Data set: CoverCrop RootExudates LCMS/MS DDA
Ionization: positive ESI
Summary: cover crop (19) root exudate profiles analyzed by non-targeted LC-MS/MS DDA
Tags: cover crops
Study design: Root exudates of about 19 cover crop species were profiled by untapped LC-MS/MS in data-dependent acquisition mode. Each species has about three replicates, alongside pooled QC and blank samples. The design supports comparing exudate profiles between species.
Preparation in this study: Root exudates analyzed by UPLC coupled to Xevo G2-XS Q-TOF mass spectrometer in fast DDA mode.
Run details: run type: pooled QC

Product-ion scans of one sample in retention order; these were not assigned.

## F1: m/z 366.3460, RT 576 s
55.055 = 49 | 83.085 = 111 | 99.056 = 62 | 112.112 = 999 | 112.117 = 341 | 158.998 = 51 | 163.072 = 193 | 180.899 = 58 | 201.122 = 74 | 201.131 = 66 | 225.004 = 49 | 225.139 = 76 | 285.109 = 113 | 325.193 = 60

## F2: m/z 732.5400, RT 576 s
115.076 = 88 | 117.094 = 999 | 133.082 = 134 | 175.136 = 321 | 176.135 = 105 | 233.172 = 193 | 233.187 = 146 | 291.221 = 146 | 310.235 = 99 | 421.228 = 111 | 633.304 = 134 | 665.435 = 406 | 665.463 = 348 | 665.490 = 123

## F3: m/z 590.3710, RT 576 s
87.042 = 156 | 103.041 = 999 | 131.071 = 233 | 133.089 = 300 | 147.063 = 221 | 165.089 = 147 | 175.096 = 427 | 191.095 = 154 | 209.120 = 165 | 235.124 = 218 | 277.217 = 719 | 321.241 = 169 | 461.235 = 185 | 573.365 = 127

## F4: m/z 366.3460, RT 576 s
83.089 = 291 | 112.113 = 999 | 112.120 = 212 | 113.109 = 112 | 162.115 = 154 | 173.103 = 129 | 221.052 = 150 | 250.922 = 129 | 281.054 = 208 | 284.285 = 104 | 324.163 = 200 | 325.215 = 104 | 348.297 = 100 | 355.294 = 100

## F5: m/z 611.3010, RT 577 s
83.088 = 440 | 211.101 = 593 | 249.097 = 559 | 278.170 = 508 | 294.067 = 474 | 337.221 = 796 | 355.064 = 474 | 389.083 = 508 | 437.209 = 677 | 437.764 = 593 | 469.352 = 999 | 509.185 = 457 | 566.031 = 508 | 571.296 = 474

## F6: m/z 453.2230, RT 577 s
138.063 = 252 | 138.071 = 94 | 210.088 = 115 | 211.072 = 80 | 238.119 = 112 | 238.127 = 320 | 267.163 = 90 | 330.184 = 80 | 361.150 = 88 | 371.165 = 999 | 371.327 = 112 | 372.166 = 321 | 413.110 = 96 | 413.281 = 94

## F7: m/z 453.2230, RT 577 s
110.036 = 114 | 138.068 = 251 | 155.083 = 57 | 155.135 = 54 | 165.070 = 59 | 190.170 = 60 | 209.086 = 52 | 238.117 = 163 | 252.230 = 85 | 371.166 = 999 | 371.187 = 81 | 372.164 = 69 | 372.178 = 61 | 425.211 = 72

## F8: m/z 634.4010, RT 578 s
103.040 = 999 | 133.085 = 282 | 147.069 = 236 | 175.100 = 545 | 177.113 = 206 | 207.117 = 255 | 209.123 = 186 | 235.122 = 461 | 277.217 = 996 | 277.231 = 304 | 279.143 = 192 | 321.246 = 184 | 373.226 = 196 | 617.394 = 293

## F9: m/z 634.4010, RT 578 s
87.044 = 160 | 103.039 = 999 | 131.072 = 359 | 147.066 = 407 | 147.075 = 215 | 165.095 = 287 | 175.098 = 555 | 233.188 = 193 | 235.120 = 378 | 277.219 = 949 | 279.148 = 245 | 321.243 = 294 | 505.270 = 267 | 617.382 = 217

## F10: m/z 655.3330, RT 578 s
116.069 = 428 | 193.062 = 397 | 266.148 = 412 | 274.269 = 650 | 395.192 = 507 | 484.262 = 741 | 509.000 = 428 | 542.668 = 492 | 573.277 = 444 | 614.256 = 999 | 614.318 = 602 | 622.379 = 460 | 623.369 = 397 | 638.253 = 365

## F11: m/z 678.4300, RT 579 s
87.046 = 462 | 89.060 = 331 | 103.039 = 999 | 121.066 = 287 | 131.067 = 278 | 131.074 = 266 | 147.064 = 319 | 175.101 = 369 | 233.199 = 264 | 277.209 = 360 | 277.223 = 482 | 549.291 = 407 | 661.430 = 276 | 678.437 = 979

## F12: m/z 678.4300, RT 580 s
103.043 = 663 | 131.076 = 220 | 133.082 = 210 | 175.101 = 223 | 191.092 = 186 | 233.190 = 189 | 233.200 = 254 | 235.118 = 285 | 259.206 = 237 | 277.218 = 999 | 299.188 = 206 | 321.236 = 213 | 367.201 = 227 | 661.430 = 264

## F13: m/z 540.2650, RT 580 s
59.048 = 525 | 189.109 = 242 | 210.086 = 272 | 265.146 = 283 | 346.719 = 242 | 363.106 = 363 | 371.224 = 242 | 395.155 = 262 | 434.676 = 394 | 453.208 = 555 | 476.794 = 999 | 499.327 = 252 | 507.839 = 283 | 532.547 = 262

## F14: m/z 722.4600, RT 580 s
87.043 = 198 | 103.038 = 307 | 133.084 = 218 | 147.065 = 317 | 175.108 = 251 | 235.114 = 267 | 277.212 = 242 | 277.223 = 383 | 315.093 = 238 | 323.167 = 284 | 593.306 = 340 | 705.443 = 246 | 706.455 = 204 | 722.455 = 999

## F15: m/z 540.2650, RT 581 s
138.092 = 999 | 188.003 = 649 | 217.202 = 649 | 227.185 = 774 | 256.962 = 649 | 263.004 = 724 | 333.171 = 799 | 359.229 = 774 | 370.658 = 749 | 380.205 = 699 | 418.252 = 999 | 441.807 = 974 | 449.282 = 799 | 458.556 = 699

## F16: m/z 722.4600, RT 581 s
103.035 = 111 | 103.040 = 253 | 133.088 = 224 | 191.093 = 320 | 209.115 = 126 | 235.116 = 288 | 277.212 = 158 | 277.222 = 134 | 321.239 = 298 | 321.251 = 152 | 395.220 = 125 | 705.447 = 368 | 706.456 = 148 | 722.463 = 999

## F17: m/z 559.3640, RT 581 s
89.058 = 411 | 89.065 = 483 | 121.067 = 273 | 133.086 = 693 | 133.095 = 205 | 147.078 = 174 | 165.092 = 262 | 177.120 = 75 | 233.191 = 363 | 233.200 = 131 | 234.191 = 79 | 277.217 = 999 | 278.211 = 54 | 278.223 = 66

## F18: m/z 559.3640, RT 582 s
89.061 = 839 | 121.073 = 260 | 133.086 = 999 | 133.093 = 347 | 147.082 = 290 | 165.091 = 495 | 165.101 = 168 | 177.117 = 353 | 209.118 = 184 | 233.191 = 526 | 233.201 = 189 | 268.079 = 208 | 277.220 = 875 | 324.132 = 152

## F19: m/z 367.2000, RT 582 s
135.026 = 144 | 177.075 = 116 | 181.037 = 103 | 191.090 = 999 | 192.092 = 138 | 199.046 = 81 | 209.103 = 206 | 219.079 = 73 | 231.104 = 95 | 255.108 = 391 | 269.169 = 90 | 281.133 = 138 | 311.169 = 666 | 327.142 = 222

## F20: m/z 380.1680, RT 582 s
150.975 = 327 | 171.000 = 374 | 180.002 = 999 | 189.003 = 414 | 208.036 = 594 | 212.003 = 519 | 212.014 = 504 | 223.031 = 364 | 225.045 = 304 | 228.030 = 267 | 240.044 = 500 | 243.063 = 452 | 339.182 = 314 | 357.168 = 378

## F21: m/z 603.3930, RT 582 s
89.060 = 418 | 121.061 = 67 | 121.068 = 160 | 131.071 = 121 | 133.088 = 999 | 147.080 = 177 | 165.090 = 141 | 177.113 = 225 | 209.116 = 66 | 233.191 = 428 | 277.215 = 803 | 277.227 = 241 | 278.219 = 76 | 283.187 = 65

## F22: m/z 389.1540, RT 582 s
156.979 = 318 | 172.012 = 218 | 174.999 = 213 | 188.987 = 999 | 189.985 = 192 | 197.989 = 198 | 211.989 = 173 | 220.995 = 382 | 263.028 = 240 | 305.013 = 195 | 315.079 = 229 | 317.097 = 281 | 334.988 = 197 | 336.984 = 191

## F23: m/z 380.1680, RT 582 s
144.012 = 568 | 150.972 = 562 | 167.009 = 347 | 179.995 = 785 | 180.006 = 724 | 181.998 = 441 | 208.032 = 519 | 212.015 = 336 | 223.023 = 524 | 225.048 = 999 | 230.981 = 406 | 236.063 = 533 | 240.039 = 371 | 283.088 = 844

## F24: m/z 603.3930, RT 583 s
87.048 = 76 | 89.061 = 610 | 121.065 = 180 | 133.087 = 999 | 147.077 = 134 | 147.091 = 167 | 165.092 = 264 | 177.110 = 105 | 209.117 = 74 | 209.129 = 124 | 233.193 = 388 | 277.217 = 828 | 321.243 = 64 | 559.399 = 88

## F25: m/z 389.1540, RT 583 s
156.978 = 205 | 186.960 = 172 | 188.984 = 999 | 188.997 = 174 | 189.983 = 219 | 190.986 = 199 | 201.004 = 202 | 211.991 = 163 | 220.994 = 514 | 243.015 = 192 | 245.061 = 179 | 249.025 = 155 | 317.096 = 366 | 360.976 = 157

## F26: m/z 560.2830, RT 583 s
212.007 = 85 | 240.039 = 202 | 264.094 = 167 | 268.070 = 393 | 273.100 = 121 | 292.125 = 101 | 296.101 = 762 | 301.131 = 75 | 324.134 = 999 | 352.165 = 725 | 352.663 = 254 | 353.167 = 77 | 380.195 = 360 | 380.698 = 150

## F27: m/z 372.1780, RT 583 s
140.004 = 135 | 140.999 = 46 | 172.012 = 999 | 173.010 = 76 | 173.017 = 139 | 174.009 = 122 | 196.990 = 63 | 200.043 = 85 | 204.014 = 191 | 204.023 = 270 | 232.051 = 53 | 239.006 = 51 | 271.068 = 65 | 303.018 = 49

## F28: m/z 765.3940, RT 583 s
289.103 = 623 | 290.108 = 85 | 303.117 = 100 | 304.135 = 28 | 331.114 = 119 | 383.211 = 30 | 405.186 = 999 | 406.191 = 128 | 406.211 = 41 | 479.258 = 28 | 691.322 = 65 | 692.324 = 22 | 725.365 = 182 | 765.396 = 64

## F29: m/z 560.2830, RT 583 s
212.009 = 83 | 236.062 = 70 | 240.041 = 227 | 264.095 = 136 | 268.071 = 509 | 292.128 = 76 | 296.103 = 863 | 324.133 = 999 | 325.135 = 76 | 352.165 = 879 | 352.667 = 342 | 353.166 = 87 | 380.195 = 440 | 380.697 = 191

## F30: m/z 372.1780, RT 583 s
140.008 = 167 | 151.002 = 66 | 163.003 = 51 | 172.011 = 999 | 172.020 = 238 | 174.009 = 93 | 200.042 = 83 | 204.020 = 356 | 205.019 = 58 | 207.058 = 52 | 228.073 = 61 | 232.051 = 65 | 260.090 = 52 | 319.080 = 82

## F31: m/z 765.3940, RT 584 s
257.039 = 92 | 289.103 = 972 | 290.108 = 82 | 303.117 = 98 | 331.111 = 105 | 331.125 = 50 | 331.139 = 54 | 383.212 = 39 | 405.186 = 999 | 406.196 = 120 | 691.325 = 87 | 725.362 = 252 | 725.390 = 75 | 765.393 = 105

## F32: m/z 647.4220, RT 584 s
89.059 = 294 | 121.071 = 199 | 131.067 = 125 | 133.086 = 725 | 147.084 = 146 | 165.092 = 177 | 177.108 = 145 | 177.117 = 101 | 221.138 = 126 | 233.192 = 388 | 255.161 = 118 | 259.208 = 146 | 277.219 = 999 | 278.216 = 127

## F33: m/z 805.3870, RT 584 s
445.168 = 53 | 495.158 = 43 | 541.240 = 27 | 569.214 = 21 | 569.229 = 42 | 611.240 = 204 | 643.301 = 999 | 644.305 = 317 | 644.340 = 23 | 685.313 = 387 | 686.300 = 52 | 686.324 = 131

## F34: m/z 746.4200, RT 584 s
383.203 = 487 | 384.209 = 999 | 385.206 = 442 | 385.223 = 360 | 386.214 = 366 | 387.138 = 102 | 399.168 = 33 | 399.184 = 21 | 746.429 = 41

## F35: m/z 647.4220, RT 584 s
89.059 = 515 | 121.063 = 162 | 131.070 = 170 | 133.087 = 999 | 147.088 = 125 | 165.091 = 260 | 177.113 = 347 | 201.124 = 138 | 209.116 = 172 | 233.187 = 219 | 233.195 = 157 | 259.207 = 123 | 277.218 = 860 | 278.223 = 106

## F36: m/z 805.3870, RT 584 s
445.171 = 34 | 453.144 = 58 | 495.153 = 35 | 537.154 = 33 | 611.232 = 95 | 612.238 = 30 | 643.300 = 999 | 644.304 = 271 | 657.329 = 28 | 667.303 = 21 | 685.315 = 382 | 686.318 = 180 | 759.360 = 22 | 765.316 = 28

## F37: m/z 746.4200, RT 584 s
383.205 = 653 | 384.210 = 999 | 385.209 = 962 | 386.214 = 499 | 386.239 = 38 | 387.136 = 52 | 399.175 = 33 | 746.417 = 33

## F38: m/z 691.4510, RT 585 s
87.045 = 193 | 89.060 = 809 | 121.064 = 132 | 131.071 = 355 | 133.085 = 999 | 133.096 = 254 | 177.115 = 434 | 209.127 = 197 | 221.135 = 188 | 233.186 = 199 | 233.199 = 154 | 277.209 = 199 | 277.219 = 520 | 321.243 = 178

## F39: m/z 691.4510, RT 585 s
89.058 = 300 | 89.064 = 296 | 131.074 = 192 | 133.087 = 999 | 165.090 = 191 | 175.100 = 191 | 177.116 = 413 | 191.108 = 150 | 235.139 = 74 | 277.219 = 555 | 277.236 = 92 | 278.221 = 96 | 344.218 = 94 | 383.205 = 99

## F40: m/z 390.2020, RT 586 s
119.088 = 999 | 135.041 = 380 | 183.032 = 310 | 189.135 = 380 | 224.127 = 647 | 230.114 = 338 | 253.153 = 352 | 261.180 = 394 | 301.169 = 436 | 303.104 = 436 | 309.052 = 324 | 309.176 = 718 | 317.138 = 324 | 349.216 = 338

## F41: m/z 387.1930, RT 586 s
146.922 = 732 | 152.057 = 276 | 189.048 = 380 | 196.081 = 276 | 234.074 = 390 | 261.160 = 295 | 277.097 = 276 | 288.139 = 447 | 296.164 = 314 | 305.887 = 514 | 305.898 = 426 | 346.262 = 405 | 365.713 = 999 | 369.272 = 295

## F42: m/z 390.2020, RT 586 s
114.100 = 999 | 148.108 = 317 | 149.023 = 292 | 157.075 = 621 | 200.101 = 305 | 205.084 = 378 | 243.099 = 487 | 254.212 = 353 | 267.126 = 317 | 271.105 = 426 | 274.839 = 621 | 308.214 = 341 | 331.171 = 548 | 349.234 = 341

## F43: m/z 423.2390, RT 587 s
106.078 = 39 | 125.097 = 23 | 133.094 = 65 | 205.133 = 38 | 210.081 = 31 | 211.065 = 22 | 237.167 = 22 | 266.174 = 26 | 281.145 = 48 | 327.144 = 178 | 383.163 = 24 | 383.203 = 999 | 383.225 = 117 | 419.239 = 29

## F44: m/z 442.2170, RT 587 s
85.045 = 483 | 98.099 = 495 | 142.953 = 569 | 273.148 = 483 | 278.137 = 643 | 312.147 = 718 | 328.121 = 656 | 370.226 = 458 | 383.274 = 371 | 401.172 = 999 | 401.186 = 582 | 401.202 = 384 | 424.005 = 421 | 424.289 = 805

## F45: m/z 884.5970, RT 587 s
131.073 = 19 | 133.087 = 77 | 175.095 = 18 | 177.118 = 42 | 221.141 = 23 | 277.218 = 47 | 321.247 = 28 | 756.456 = 26 | 803.760 = 16 | 867.550 = 38 | 867.575 = 133 | 868.565 = 30 | 868.590 = 27 | 884.594 = 999

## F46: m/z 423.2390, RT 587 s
150.092 = 44 | 169.047 = 55 | 202.054 = 55 | 233.195 = 61 | 267.120 = 110 | 319.213 = 192 | 327.133 = 102 | 327.146 = 255 | 382.177 = 66 | 383.201 = 999 | 383.218 = 384 | 383.270 = 87 | 384.199 = 61 | 407.223 = 60

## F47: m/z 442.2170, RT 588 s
87.047 = 378 | 89.060 = 351 | 96.095 = 594 | 153.095 = 351 | 155.107 = 999 | 165.092 = 513 | 245.160 = 418 | 276.111 = 405 | 307.174 = 581 | 356.915 = 581 | 360.219 = 351 | 369.221 = 365 | 401.184 = 891 | 415.272 = 378

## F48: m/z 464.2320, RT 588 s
121.063 = 844 | 131.077 = 472 | 135.117 = 618 | 177.164 = 599 | 234.162 = 509 | 264.174 = 672 | 270.946 = 509 | 383.100 = 563 | 383.174 = 999 | 385.295 = 509 | 433.304 = 708 | 434.754 = 509 | 442.240 = 672 | 447.255 = 490

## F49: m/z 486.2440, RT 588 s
102.073 = 505 | 137.141 = 814 | 165.065 = 350 | 209.114 = 422 | 228.087 = 999 | 259.177 = 360 | 356.212 = 268 | 359.206 = 258 | 367.823 = 463 | 383.157 = 299 | 387.293 = 494 | 445.243 = 371 | 456.281 = 711 | 469.334 = 319

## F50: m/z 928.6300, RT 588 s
177.117 = 53 | 178.123 = 35 | 220.130 = 35 | 277.243 = 36 | 441.271 = 49 | 747.423 = 42 | 838.106 = 35 | 842.705 = 37 | 864.930 = 35 | 868.562 = 35 | 911.566 = 50 | 911.590 = 41 | 911.643 = 48 | 928.622 = 999

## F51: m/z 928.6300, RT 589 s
89.060 = 92 | 175.099 = 63 | 265.167 = 171 | 590.852 = 59 | 760.263 = 58 | 771.258 = 146 | 799.473 = 79 | 859.421 = 75 | 861.942 = 58 | 898.970 = 59 | 911.580 = 98 | 911.615 = 159 | 913.547 = 58 | 928.618 = 999

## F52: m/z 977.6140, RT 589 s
626.833 = 34 | 646.955 = 33 | 810.295 = 26 | 811.483 = 30 | 816.247 = 27 | 825.399 = 42 | 836.800 = 29 | 859.474 = 36 | 880.782 = 30 | 884.371 = 26 | 923.918 = 30 | 928.152 = 30 | 972.875 = 27 | 977.603 = 999

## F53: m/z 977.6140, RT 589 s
291.046 = 36 | 371.158 = 34 | 394.183 = 34 | 449.110 = 43 | 628.285 = 32 | 796.908 = 61 | 803.268 = 87 | 843.627 = 66 | 846.747 = 31 | 877.025 = 36 | 895.271 = 32 | 940.434 = 87 | 961.077 = 43 | 977.608 = 999

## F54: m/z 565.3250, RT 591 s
233.188 = 27 | 259.090 = 39 | 259.114 = 999 | 260.114 = 67 | 313.006 = 28 | 321.213 = 28 | 322.996 = 32 | 341.094 = 40 | 377.127 = 28 | 453.224 = 45 | 465.240 = 28 | 476.361 = 35 | 484.255 = 35 | 490.236 = 40

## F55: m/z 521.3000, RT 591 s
109.104 = 125 | 215.089 = 999 | 250.074 = 117 | 284.196 = 105 | 285.243 = 101 | 297.063 = 109 | 379.254 = 133 | 392.273 = 141 | 409.196 = 249 | 409.217 = 380 | 481.258 = 133 | 484.880 = 133 | 503.329 = 101 | 521.295 = 138

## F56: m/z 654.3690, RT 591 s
140.067 = 479 | 150.028 = 559 | 167.983 = 519 | 236.851 = 479 | 259.065 = 539 | 326.168 = 500 | 327.736 = 500 | 347.163 = 719 | 354.136 = 659 | 413.172 = 559 | 528.323 = 519 | 532.935 = 559 | 591.290 = 619 | 633.368 = 999

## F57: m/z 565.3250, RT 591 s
189.055 = 73 | 259.113 = 853 | 259.125 = 999 | 279.010 = 73 | 283.230 = 73 | 343.188 = 70 | 351.246 = 65 | 369.106 = 73 | 414.345 = 104 | 436.837 = 92 | 441.818 = 172 | 464.509 = 65 | 468.118 = 68 | 484.258 = 143

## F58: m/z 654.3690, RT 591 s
81.033 = 81 | 170.097 = 78 | 189.106 = 103 | 293.230 = 103 | 306.775 = 135 | 315.200 = 91 | 355.079 = 85 | 420.339 = 94 | 434.333 = 147 | 486.335 = 131 | 581.243 = 88 | 589.501 = 188 | 619.259 = 103 | 654.372 = 999

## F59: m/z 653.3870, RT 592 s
326.215 = 101 | 339.160 = 138 | 347.163 = 901 | 347.178 = 348 | 348.172 = 193 | 367.227 = 104 | 370.324 = 84 | 513.300 = 81 | 541.284 = 239 | 608.349 = 86 | 611.308 = 84 | 636.491 = 81 | 637.416 = 95 | 653.383 = 999

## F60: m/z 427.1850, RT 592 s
170.154 = 553 | 210.090 = 742 | 236.161 = 338 | 306.073 = 364 | 322.210 = 446 | 346.209 = 486 | 371.175 = 718 | 371.185 = 419 | 381.315 = 594 | 387.159 = 999 | 387.220 = 635 | 387.271 = 378 | 390.270 = 473 | 392.314 = 419

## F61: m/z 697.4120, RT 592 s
161.022 = 191 | 343.132 = 128 | 354.278 = 117 | 370.196 = 128 | 371.162 = 287 | 391.192 = 999 | 456.240 = 143 | 480.742 = 175 | 507.939 = 128 | 552.313 = 149 | 571.110 = 213 | 597.210 = 186 | 657.981 = 260 | 680.393 = 213

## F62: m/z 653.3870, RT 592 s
191.114 = 118 | 201.128 = 92 | 263.158 = 81 | 340.663 = 73 | 347.170 = 999 | 412.145 = 76 | 476.669 = 73 | 541.268 = 112 | 545.718 = 70 | 545.949 = 67 | 596.176 = 73 | 605.293 = 73 | 618.354 = 137 | 621.113 = 115

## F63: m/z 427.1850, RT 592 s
176.026 = 434 | 210.157 = 391 | 219.092 = 637 | 221.046 = 391 | 244.179 = 405 | 292.227 = 391 | 300.851 = 420 | 305.235 = 594 | 339.240 = 507 | 400.294 = 666 | 409.095 = 478 | 410.232 = 999 | 419.101 = 478 | 425.356 = 840

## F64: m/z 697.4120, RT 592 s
112.119 = 138 | 156.107 = 117 | 186.118 = 210 | 281.163 = 109 | 305.113 = 105 | 325.139 = 109 | 367.033 = 126 | 391.198 = 999 | 392.203 = 222 | 509.165 = 138 | 568.222 = 151 | 660.018 = 117 | 679.438 = 130 | 685.574 = 109

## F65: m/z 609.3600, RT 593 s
124.027 = 63 | 227.204 = 71 | 239.142 = 81 | 303.134 = 229 | 303.147 = 433 | 304.147 = 151 | 382.166 = 208 | 412.203 = 57 | 469.355 = 248 | 552.490 = 81 | 562.894 = 83 | 564.248 = 111 | 565.363 = 63 | 609.367 = 999

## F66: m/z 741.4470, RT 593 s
89.066 = 36 | 279.128 = 38 | 320.125 = 33 | 435.220 = 80 | 454.116 = 26 | 466.899 = 30 | 500.153 = 31 | 524.215 = 31 | 577.671 = 27 | 586.146 = 34 | 688.847 = 31 | 717.060 = 26 | 727.676 = 28 | 741.454 = 999

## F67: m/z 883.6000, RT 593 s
190.068 = 113 | 460.957 = 41 | 644.248 = 41 | 650.131 = 41 | 654.374 = 41 | 730.124 = 40 | 755.177 = 38 | 778.819 = 95 | 802.938 = 40 | 806.427 = 40 | 843.276 = 40 | 848.074 = 41 | 868.582 = 63 | 883.593 = 999

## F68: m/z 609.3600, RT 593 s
263.190 = 277 | 303.144 = 923 | 305.150 = 541 | 356.062 = 291 | 448.812 = 680 | 453.274 = 999 | 459.725 = 291 | 465.328 = 291 | 481.183 = 389 | 487.088 = 347 | 497.255 = 430 | 540.223 = 333 | 561.816 = 333 | 564.335 = 402

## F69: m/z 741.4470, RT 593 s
295.169 = 39 | 366.734 = 35 | 435.210 = 138 | 435.229 = 84 | 535.716 = 38 | 600.869 = 38 | 601.226 = 35 | 622.043 = 92 | 625.410 = 62 | 642.257 = 36 | 649.326 = 41 | 689.343 = 83 | 739.410 = 58 | 741.453 = 999

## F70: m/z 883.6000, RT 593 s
207.076 = 59 | 388.873 = 45 | 406.347 = 66 | 426.198 = 31 | 489.057 = 30 | 516.257 = 134 | 576.015 = 31 | 622.169 = 38 | 757.065 = 31 | 792.047 = 31 | 838.302 = 100 | 863.779 = 32 | 867.293 = 50 | 883.597 = 999

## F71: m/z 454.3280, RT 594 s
109.072 = 245 | 111.046 = 720 | 128.068 = 520 | 129.059 = 219 | 129.065 = 224 | 210.148 = 999 | 227.198 = 254 | 234.992 = 188 | 308.291 = 372 | 308.312 = 178 | 326.310 = 336 | 326.324 = 220 | 372.170 = 568 | 373.165 = 239

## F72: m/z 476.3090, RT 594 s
141.956 = 120 | 151.115 = 248 | 173.077 = 115 | 191.102 = 110 | 214.980 = 115 | 249.157 = 124 | 333.216 = 152 | 339.152 = 133 | 346.248 = 106 | 349.169 = 198 | 390.185 = 120 | 408.231 = 234 | 409.216 = 133 | 476.314 = 999

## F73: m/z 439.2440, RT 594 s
139.005 = 437 | 229.143 = 578 | 233.117 = 507 | 237.211 = 606 | 241.129 = 437 | 257.199 = 437 | 317.181 = 451 | 340.236 = 592 | 357.148 = 831 | 358.824 = 423 | 373.241 = 521 | 376.334 = 874 | 378.239 = 381 | 439.243 = 999

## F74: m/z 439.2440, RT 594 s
84.081 = 366 | 121.110 = 296 | 128.071 = 296 | 135.117 = 338 | 142.158 = 296 | 163.046 = 464 | 166.033 = 296 | 200.865 = 436 | 240.153 = 352 | 317.169 = 999 | 335.184 = 324 | 357.142 = 563 | 372.229 = 648 | 380.378 = 324

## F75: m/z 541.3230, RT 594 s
175.148 = 564 | 201.170 = 396 | 231.080 = 247 | 249.123 = 455 | 307.183 = 455 | 339.150 = 247 | 369.300 = 297 | 371.156 = 999 | 378.162 = 326 | 417.204 = 277 | 434.107 = 504 | 459.185 = 544 | 500.221 = 267 | 525.259 = 277

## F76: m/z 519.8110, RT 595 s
85.102 = 394 | 319.160 = 368 | 355.176 = 355 | 388.194 = 447 | 388.225 = 578 | 405.226 = 486 | 419.276 = 368 | 422.306 = 368 | 436.180 = 447 | 438.161 = 355 | 439.153 = 342 | 490.295 = 999 | 492.299 = 486 | 493.366 = 342

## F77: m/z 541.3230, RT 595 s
109.031 = 362 | 133.080 = 221 | 214.053 = 283 | 226.088 = 221 | 237.148 = 248 | 341.178 = 256 | 371.158 = 345 | 383.341 = 371 | 398.331 = 248 | 441.825 = 417 | 442.203 = 248 | 454.177 = 292 | 485.237 = 999 | 534.472 = 239

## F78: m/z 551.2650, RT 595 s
138.070 = 643 | 175.038 = 415 | 323.161 = 509 | 337.171 = 999 | 395.178 = 415 | 403.262 = 547 | 461.059 = 735 | 465.015 = 433 | 492.310 = 415 | 509.335 = 659 | 513.253 = 528 | 516.388 = 490 | 533.273 = 735 | 549.413 = 867

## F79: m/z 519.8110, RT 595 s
120.056 = 405 | 170.134 = 999 | 192.097 = 333 | 211.143 = 357 | 260.126 = 440 | 305.049 = 321 | 335.163 = 321 | 340.159 = 381 | 379.721 = 547 | 418.131 = 488 | 438.162 = 523 | 457.229 = 321 | 459.295 = 333 | 474.389 = 321

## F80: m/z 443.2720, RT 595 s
133.107 = 25 | 291.134 = 30 | 311.296 = 999 | 316.164 = 31 | 371.225 = 22 | 384.199 = 30

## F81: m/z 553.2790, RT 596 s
112.113 = 87 | 123.044 = 143 | 138.068 = 999 | 237.116 = 185 | 238.120 = 616 | 239.122 = 348 | 245.184 = 104 | 339.172 = 132 | 352.198 = 91 | 366.880 = 91 | 393.226 = 153 | 394.230 = 94 | 471.182 = 143 | 495.315 = 143

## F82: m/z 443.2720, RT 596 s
311.295 = 999 | 321.135 = 21

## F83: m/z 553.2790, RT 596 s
138.058 = 229 | 138.066 = 776 | 212.213 = 139 | 237.107 = 239 | 238.116 = 999 | 239.123 = 262 | 304.146 = 139 | 337.166 = 254 | 337.176 = 245 | 340.193 = 111 | 365.210 = 115 | 393.235 = 180 | 445.067 = 115 | 513.280 = 147

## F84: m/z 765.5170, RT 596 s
156.103 = 413 | 252.195 = 519 | 449.393 = 999 | 496.334 = 626 | 547.327 = 480 | 607.367 = 413 | 613.985 = 440 | 615.835 = 413 | 683.271 = 452 | 683.324 = 533 | 684.330 = 573 | 685.302 = 746 | 721.774 = 906 | 765.508 = 626

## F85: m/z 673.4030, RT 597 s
140.067 = 97 | 177.119 = 97 | 355.128 = 131 | 357.138 = 100 | 375.179 = 97 | 375.261 = 131 | 395.279 = 117 | 581.204 = 266 | 592.359 = 86 | 592.958 = 193 | 632.058 = 176 | 633.408 = 107 | 669.001 = 141 | 673.402 = 999

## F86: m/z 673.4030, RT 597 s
133.091 = 999 | 163.075 = 245 | 179.099 = 285 | 185.115 = 245 | 188.096 = 255 | 211.128 = 346 | 271.231 = 265 | 338.220 = 642 | 359.221 = 448 | 464.285 = 245 | 527.313 = 245 | 536.987 = 316 | 552.333 = 285 | 626.729 = 245

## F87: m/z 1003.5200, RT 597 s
339.159 = 288 | 355.138 = 183 | 363.110 = 169 | 371.169 = 267 | 634.387 = 183 | 656.260 = 176 | 659.308 = 211 | 674.905 = 232 | 676.322 = 246 | 687.328 = 999 | 688.330 = 758 | 742.052 = 288 | 856.446 = 380 | 963.307 = 204

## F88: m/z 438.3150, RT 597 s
95.088 = 51 | 227.200 = 999 | 227.230 = 66 | 228.206 = 111 | 228.212 = 48 | 234.192 = 60 | 242.148 = 99 | 317.161 = 75 | 317.175 = 114 | 327.119 = 51 | 339.164 = 167 | 345.134 = 146 | 357.150 = 156 | 371.181 = 141

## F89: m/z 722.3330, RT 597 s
275.156 = 442 | 395.156 = 347 | 411.221 = 294 | 485.101 = 484 | 503.305 = 358 | 506.179 = 284 | 549.328 = 505 | 569.971 = 999 | 601.073 = 410 | 637.373 = 294 | 650.445 = 494 | 655.323 = 316 | 681.302 = 452 | 722.335 = 743

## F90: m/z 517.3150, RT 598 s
155.089 = 500 | 211.076 = 444 | 259.137 = 388 | 260.962 = 703 | 270.049 = 500 | 292.152 = 444 | 317.218 = 462 | 353.107 = 388 | 394.136 = 999 | 435.222 = 518 | 458.311 = 425 | 459.339 = 851 | 461.202 = 555 | 477.254 = 536

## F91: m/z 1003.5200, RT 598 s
484.419 = 14 | 495.999 = 17 | 655.351 = 55 | 676.855 = 14 | 687.348 = 140 | 688.344 = 53 | 695.246 = 21 | 695.860 = 14 | 754.842 = 17 | 758.585 = 16 | 823.248 = 17 | 861.800 = 20 | 982.926 = 20 | 1003.508 = 999
